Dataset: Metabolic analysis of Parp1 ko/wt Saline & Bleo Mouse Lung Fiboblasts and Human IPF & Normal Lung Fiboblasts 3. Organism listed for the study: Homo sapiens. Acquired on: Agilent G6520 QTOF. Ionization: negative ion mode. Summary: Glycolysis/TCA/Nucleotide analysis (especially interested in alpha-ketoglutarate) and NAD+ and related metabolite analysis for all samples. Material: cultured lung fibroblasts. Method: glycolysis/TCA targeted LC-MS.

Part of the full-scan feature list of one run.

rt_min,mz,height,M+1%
8.87,825.548,5.9e2,-
8.89,303.233,8.5e2,-
8.89,225.081,6.1e2,-
8.89,392.285,6.0e2,-
8.92,427.263,1.1e3,-
8.92,347.007,9.5e2,-
8.92,274.052,7.4e2,-
8.94,323.104,9.8e2,-
8.94,250.027,7.8e2,-
8.94,113.024,7.5e2,-
8.96,391.283,1.7e3,-
8.96,305.022,1.2e3,-
8.96,968.999,6.4e2,-
8.96,802.559,6.2e2,53
8.96,187.131,6.0e2,-
8.97,449.308,9.7e2,-
8.97,269.245,7.8e2,-
8.97,348.150,6.6e2,-
8.97,389.200,6.4e2,-
8.97,709.944,5.9e2,-
8.99,253.998,1.2e3,-
8.99,262.066,1.1e3,-
8.99,345.082,8.5e2,-
8.99,129.088,8.1e2,-
9.01,202.107,1.4e3,-
9.01,238.025,1.4e3,-
9.01,135.032,1.1e3,-
9.01,255.996,5.9e2,-
9.02,303.048,1.2e3,-
9.02,253.216,1.2e3,-
9.02,179.054,8.0e2,-
9.02,387.018,6.9e2,-
9.02,380.993,6.0e2,-
9.02,165.970,5.9e2,-
9.04,268.078,9.4e2,-
9.04,348.145,8.6e2,-
9.04,150.931,5.8e2,-
9.05,323.105,1.0e3,-
9.05,223.017,9.5e2,-
9.05,229.141,6.1e2,-
9.09,163.040,1.6e3,-
9.11,1007.998,9.3e2,-
9.11,131.079,8.1e2,-
9.11,327.051,6.9e2,-
9.12,197.938,1.2e3,-
9.12,796.022,8.7e2,-
9.12,223.022,8.1e2,-
9.12,603.958,7.8e2,-
9.12,113.020,7.2e2,-
9.15,176.987,8.7e2,-
9.15,127.003,7.6e2,-
9.17,340.998,7.0e2,-
9.17,178.034,6.5e2,-
9.17,98.061,6.4e2,-
9.19,177.040,1.2e3,-
9.19,136.890,6.8e2,-
9.19,449.945,6.4e2,-
9.20,158.081,1.3e3,-
9.20,117.055,8.9e2,-
9.22,299.002,1.1e3,-
9.22,127.007,9.4e2,-
9.24,261.060,1.5e3,-
9.24,253.214,1.2e3,-
9.24,199.168,7.9e2,-
9.25,523.032,9.6e2,-
9.27,181.008,5.9e2,-
9.29,287.981,1.0e3,-
9.29,352.121,9.5e2,-
9.29,1043.057,7.3e2,-
9.29,684.001,6.5e2,-
9.29,538.011,6.2e2,-
9.30,242.176,1.4e3,-
9.30,387.012,7.3e2,-
9.30,197.938,6.5e2,-
9.30,279.235,6.0e2,-
9.32,433.972,1.1e3,-
9.32,183.006,6.8e2,-
9.32,411.992,5.8e2,-
9.34,789.029,1.0e3,-
9.34,897.051,7.7e2,-
9.34,220.065,7.4e2,-
9.34,206.009,7.0e2,-
9.34,725.524,5.9e2,-
9.35,626.060,1.7e3,26
9.35,539.002,1.5e3,-
9.35,1062.027,1.1e3,-
9.35,129.087,1.1e3,-
9.35,273.129,8.3e2,-
9.35,994.027,6.5e2,-
9.37,715.971,8.1e2,-
9.37,560.980,7.0e2,-
9.37,177.032,6.9e2,-
9.37,503.047,6.3e2,-
9.39,999.091,1.2e3,-
9.39,543.012,1.0e3,-
9.39,898.068,9.6e2,-
9.39,522.033,9.3e2,-
9.39,220.062,7.3e2,-
9.39,340.994,6.4e2,-
9.39,138.018,6.1e2,-
9.39,772.054,6.0e2,-
9.40,662.019,1.4e3,-
9.40,1036.065,6.1e2,-
9.42,249.158,6.8e2,-
9.42,788.036,6.6e2,-
9.42,235.176,5.8e2,-
9.44,272.004,9.9e2,-
9.45,558.986,1.6e3,26
9.45,646.045,1.6e3,22
9.45,523.027,1.4e3,-
9.45,1124.125,9.0e2,55
9.45,877.082,7.0e2,-
9.47,809.013,1.4e3,26
9.47,1021.088,1.0e3,-
9.47,287.977,7.4e2,-
9.47,502.053,6.3e2,-
9.47,1146.109,6.1e2,-
9.47,134.054,5.9e2,-
9.49,127.007,1.1e3,-
9.49,171.101,8.6e2,-
9.50,574.960,8.1e2,-
9.52,793.040,7.8e2,-
9.54,253.216,1.2e3,-
9.54,417.998,1.1e3,-
9.54,934.028,9.4e2,-
9.54,1037.061,9.0e2,-
9.54,387.019,8.3e2,-
9.54,199.170,6.5e2,-
9.55,171.137,1.6e3,-
9.55,396.016,8.7e2,-
9.55,856.972,7.3e2,-
9.55,279.231,6.4e2,-
9.59,269.247,7.1e2,-
9.60,418.001,1.3e3,-
9.60,580.968,7.1e2,-
9.60,267.072,6.6e2,-
9.60,1037.072,6.3e2,-
9.60,909.051,6.0e2,-
9.62,433.972,1.5e3,-
9.62,117.054,6.6e2,-
9.62,241.117,6.0e2,-
9.64,305.020,1.5e3,-
9.64,116.973,1.3e3,-
9.64,129.089,1.0e3,-
9.64,357.931,7.2e2,-
9.65,227.069,1.3e3,-
9.65,214.144,1.2e3,-
9.65,183.962,1.2e3,-
9.65,299.002,1.0e3,-
9.67,168.015,6.5e2,-
9.67,994.030,6.5e2,-
9.67,405.204,6.3e2,-
9.69,197.939,9.0e2,-
9.69,183.964,8.9e2,-
9.69,380.997,6.4e2,-
9.69,761.525,5.8e2,-
9.70,308.032,1.7e3,-
9.70,369.227,1.7e3,-
9.70,856.985,9.1e2,-
9.70,279.233,7.2e2,-
9.70,188.093,6.9e2,-
9.70,158.082,6.4e2,-
9.72,152.002,1.5e3,-
9.72,985.005,5.9e2,-
9.74,241.216,1.7e3,26
9.74,167.039,1.1e3,-
9.74,174.085,8.9e2,-
9.75,285.099,1.4e3,-
9.75,693.969,8.3e2,-
9.77,131.083,1.1e3,-
9.77,243.036,8.3e2,-
9.77,365.133,6.1e2,-
9.79,208.070,8.0e2,-
9.79,200.054,8.0e2,-
9.80,1008.008,8.4e2,-
9.82,196.028,1.6e3,-
9.84,302.075,1.4e3,-
9.84,269.246,7.0e2,-
9.87,183.965,6.8e2,-
9.89,174.088,1.4e3,-
9.89,183.014,1.0e3,-
9.89,176.987,7.0e2,-
9.89,293.177,6.3e2,-
9.90,193.053,1.5e3,-
9.90,118.149,7.6e2,-
9.90,365.991,6.4e2,-
9.94,284.267,1.6e3,-
9.94,176.036,1.5e3,-
9.95,223.023,8.4e2,-
9.95,314.117,8.3e2,-
9.97,1176.232,1.6e3,49
9.97,728.994,1.5e3,-
9.97,143.107,1.4e3,-
9.97,603.958,1.1e3,-
9.97,693.975,1.0e3,-
9.97,978.976,8.8e2,-
9.97,345.011,8.6e2,-
9.97,429.018,8.5e2,-
9.97,999.012,7.9e2,-
9.97,142.019,7.9e2,-
